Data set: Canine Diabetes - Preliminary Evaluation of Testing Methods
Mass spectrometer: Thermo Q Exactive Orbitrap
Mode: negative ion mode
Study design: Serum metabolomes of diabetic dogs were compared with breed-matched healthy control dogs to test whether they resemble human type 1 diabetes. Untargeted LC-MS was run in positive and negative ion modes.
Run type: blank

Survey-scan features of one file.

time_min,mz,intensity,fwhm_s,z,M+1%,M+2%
2.68,94.9714,2.0e4,6,-,-,-
2.69,100.9878,7.5e4,2,-,-,-
2.69,132.0301,3.0e4,2,-,-,-
2.71,178.9776,3.4e4,6,-,-,-
2.72,91.0260,2.4e4,18,-,-,-
2.72,158.8466,1.9e4,2,-,-,-
2.73,156.9626,2.1e4,3,-,-,-
2.74,140.9860,2.4e4,1,-,-,-
2.74,307.9288,4.1e4,18,-,-,-
2.74,150.9627,5.5e4,49,-,-,-
2.76,299.9174,2.4e4,3,-,-,-
2.77,88.8992,2.5e4,2,-,-,-
2.77,99.0083,2.2e4,2,-,-,-
2.78,145.9306,1.9e4,2,-,-,-
2.78,89.0749,2.6e4,2,-,-,-
2.78,278.9799,2.6e4,5,-,-,-
2.79,136.9323,2.4e4,1,-,-,-
2.79,201.8019,1.9e4,1,-,-,-
2.80,90.9805,2.7e4,9,-,-,-
2.81,290.9480,2.1e4,2,-,-,-
2.81,233.9050,2.3e4,6,-,-,-
2.81,117.0190,2.2e4,1,-,-,-
2.82,286.9332,2.0e4,2,-,-,-
2.83,89.0749,2.6e4,2,-,-,-
2.84,100.9879,9.5e4,9,-,-,-
2.84,115.0148,2.1e4,3,-,-,-
2.85,450.8402,2.4e4,2,-,-,-
2.85,320.9027,2.0e4,4,-,-,-
2.85,231.9780,2.3e4,4,-,-,-
2.85,138.9067,1.9e4,1,-,-,-
2.87,178.9776,2.5e4,3,-,-,-
2.87,207.9310,2.5e4,7,-,-,-
2.88,118.9922,2.0e4,22,-,-,-
2.89,424.9198,2.4e4,8,-,-,-
2.90,290.8608,2.5e4,2,-,-,-
2.92,145.9308,2.0e4,2,-,-,-
2.93,157.9786,2.0e4,4,-,-,-
2.93,299.9175,2.1e4,3,-,-,-
2.93,235.9260,2.0e4,2,-,-,-
2.94,99.0084,2.2e4,3,-,-,-
2.94,290.9479,2.0e4,3,-,-,-
2.95,256.9551,2.0e4,2,-,-,-
2.95,158.8467,1.9e4,1,-,-,-
2.96,115.0148,2.6e4,4,-,-,-
2.96,88.8995,2.3e4,2,-,-,-
2.96,152.9584,2.2e4,2,-,-,-
2.97,86.0071,2.0e4,1,-,-,-
2.97,156.9625,2.0e4,2,-,-,-
2.97,100.9878,7.3e4,5,-,-,-
2.98,207.8366,3.3e4,13,-,-,-
2.99,304.9137,2.8e4,2,-,-,-
2.99,374.9122,2.3e4,4,-,-,-
3.00,203.9830,2.2e4,6,-,-,-
3.00,450.8409,2.0e4,3,-,-,-
3.04,205.8395,3.2e4,2,-,-,-
3.05,187.9048,1.9e4,3,-,-,-
3.05,318.8702,1.9e4,4,-,-,-
3.05,136.8628,2.0e4,1,-,-,-
3.10,92.0250,2.1e4,2,-,-,-
3.11,328.9076,2.0e4,2,-,-,-
3.11,100.9879,7.9e4,9,-,-,-
3.11,89.0747,2.4e4,2,-,-,-
3.12,172.9702,2.8e4,6,-,-,-
3.12,90.9804,2.6e4,6,-,-,-
3.13,178.9775,3.4e4,2,-,-,-
3.13,180.9989,2.0e4,3,-,-,-
3.13,118.9922,2.0e4,6,-,-,-
3.14,144.9437,2.2e4,3,-,-,-
3.14,100.9878,6.4e4,1,-,-,-
3.14,117.0192,1.9e4,2,-,-,-
3.15,374.9124,2.2e4,5,-,-,-
3.16,132.0301,2.1e4,4,-,-,-
3.16,530.8804,2.0e4,1,-,-,-
3.16,206.9725,2.0e4,2,-,-,-
3.16,88.8992,3.7e4,3,-,-,-
3.17,100.9878,8.6e4,2,-,-,-
3.18,89.0751,4.1e4,2,-,-,-
3.18,352.9308,1.9e4,1,-,-,-
3.19,88.9006,2.4e4,2,-,-,-
3.19,187.9049,2.2e4,2,-,-,-
3.19,231.9315,2.2e4,6,-,-,-
3.21,100.9879,7.9e4,3,-,-,-
3.21,156.9625,2.3e4,2,-,-,-
3.22,157.9787,2.0e4,5,-,-,-
3.24,233.9052,2.1e4,6,-,-,-
3.24,136.9322,2.7e4,9,-,-,-
3.26,91.0261,2.5e4,2,-,-,-
3.27,92.0251,2.2e4,2,-,-,-
3.28,100.9879,7.2e4,4,-,-,-
3.30,94.9803,1.9e4,3,-,-,-
3.31,278.9797,2.2e4,5,-,-,-
3.31,89.0751,2.5e4,2,-,-,-
3.32,88.8994,2.2e4,3,-,-,-
3.33,100.9879,8.4e4,14,-,-,-
3.34,233.9047,1.9e4,3,-,-,-
3.34,144.9438,2.1e4,2,-,-,-
3.35,136.9322,2.3e4,5,-,-,-
3.35,328.9076,2.0e4,2,-,-,-
3.35,330.9229,1.9e4,4,-,-,-
3.35,304.9137,2.5e4,4,-,-,-
3.35,144.9776,2.5e4,1,-,-,-
3.36,178.9778,2.7e4,2,-,-,-
3.36,323.9003,2.2e4,2,-,-,-
3.37,140.9860,2.3e4,6,-,-,-
3.37,93.0075,8.9e4,81,-,-,-
3.39,207.8366,3.1e4,2,-,-,-
3.39,170.8707,3.0e4,4,-,-,-
3.39,207.9310,2.1e4,4,-,-,-
3.40,206.9725,1.9e4,6,-,-,-
3.41,156.9625,2.3e4,4,-,-,-
3.41,103.0033,2.3e4,5,-,-,-
3.42,178.9777,2.7e4,5,-,-,-
3.43,205.8394,3.2e4,2,-,-,-
3.44,207.8365,2.4e4,2,-,-,-
3.45,178.9490,2.3e4,5,-,-,-
3.45,162.9884,2.1e4,1,-,-,-
3.47,144.9776,2.6e4,1,-,-,-
3.48,304.9137,2.3e4,3,-,-,-
3.50,78.9585,2.1e4,3,-,-,-
3.50,330.9231,2.0e4,1,-,-,-
3.51,144.9916,2.1e4,2,-,-,-
3.51,94.9803,2.4e4,1,-,-,-
3.52,178.9777,3.0e4,7,-,-,-
3.53,103.0033,2.8e4,2,-,-,-
3.54,90.9799,2.3e4,11,-,-,-
3.54,180.9990,2.2e4,2,-,-,-
3.54,88.8995,2.9e4,2,-,-,-
3.55,89.0748,2.8e4,2,-,-,-
3.55,424.9197,2.4e4,2,-,-,-
3.55,93.0075,7.6e4,10,-,-,-
3.55,231.9781,3.0e4,3,-,-,-
3.55,318.8705,2.1e4,2,-,-,-
3.57,203.9832,2.1e4,3,-,-,-
3.57,144.9436,2.0e4,2,-,-,-
3.58,450.8406,2.8e4,1,-,-,-
3.60,196.9204,5.5e4,171,-,-,-
3.61,99.0084,2.5e4,4,-,-,-
3.64,208.9467,2.5e4,5,-,-,-
3.66,207.8365,2.3e4,5,-,-,-
3.67,103.0034,3.3e4,2,-,-,-
3.67,89.0753,2.8e4,3,-,-,-
3.67,88.8993,2.4e4,3,-,-,-
3.67,256.9549,1.9e4,3,-,-,-
3.67,302.8982,1.9e4,2,-,-,-
3.68,154.9740,2.0e4,2,-,-,-
3.68,100.9878,1.0e5,12,-,-,-
3.68,304.9137,2.7e4,4,-,-,-
3.69,205.8395,2.6e4,3,-,-,-
3.69,299.9175,2.0e4,3,-,-,-
3.70,157.9787,2.3e4,2,-,-,-
3.72,118.9923,2.2e4,9,-,-,-
3.74,324.8996,1.9e4,2,-,-,-
3.75,130.0145,1.9e4,5,-,-,-
3.76,205.8395,3.1e4,3,-,-,-
3.76,259.8157,1.9e4,2,-,-,-
3.78,100.9879,9.5e4,12,-,-,-
3.78,170.8709,2.3e4,2,-,-,-
3.78,233.9051,2.2e4,2,-,-,-
3.79,144.9775,2.1e4,6,-,-,-
3.79,90.9801,2.5e4,9,-,-,-
3.79,140.9860,2.3e4,5,-,-,-
3.81,178.9777,2.5e4,2,-,-,-
3.81,424.9199,2.3e4,2,-,-,-
3.83,90.9798,2.5e4,3,-,-,-
3.86,374.9126,2.3e4,2,-,-,-
3.86,171.9102,2.0e4,4,-,-,-
3.87,304.9138,2.2e4,3,-,-,-
3.88,312.8950,2.1e4,2,-,-,-
3.88,90.9805,2.7e4,3,-,-,-
3.90,156.9625,1.9e4,9,-,-,-
3.91,117.0192,1.9e4,4,-,-,-
3.92,290.9480,2.1e4,2,-,-,-
3.93,178.9779,2.6e4,4,-,-,-
3.93,180.9989,2.2e4,2,-,-,-
3.94,90.9802,2.5e4,7,-,-,-
3.94,156.9624,2.3e4,1,-,-,-
3.95,278.9799,2.6e4,7,-,-,-
3.95,91.0262,2.4e4,8,-,-,-
3.96,304.9137,2.2e4,6,-,-,-
3.97,144.9775,2.1e4,2,-,-,-
3.97,172.9701,3.3e4,8,-,-,-
3.98,189.9992,2.2e4,7,-,-,-
3.98,229.9159,1.9e4,4,-,-,-
3.99,266.9446,1.9e4,2,-,-,-
3.99,178.9576,6.2e4,207,-,-,-
4.00,152.9585,2.3e4,2,-,-,-
4.02,424.9199,2.6e4,13,-,-,-
4.02,320.8859,2.5e4,5,-,-,-
4.02,207.9310,2.4e4,1,-,-,-
4.02,144.9775,2.1e4,3,-,-,-
4.03,100.9878,8.2e4,6,-,-,-
4.03,178.9777,2.6e4,2,-,-,-
4.03,94.9945,2.5e4,1,-,-,-
4.05,117.0192,2.1e4,4,-,-,-
4.06,208.9467,2.1e4,4,-,-,-
4.06,88.8995,3.1e4,3,-,-,-
4.08,284.9174,3.5e4,2,-,-,-
4.08,170.8708,2.3e4,4,-,-,-
4.10,100.9878,8.5e4,4,-,-,-
4.10,227.9003,2.4e4,1,-,-,-
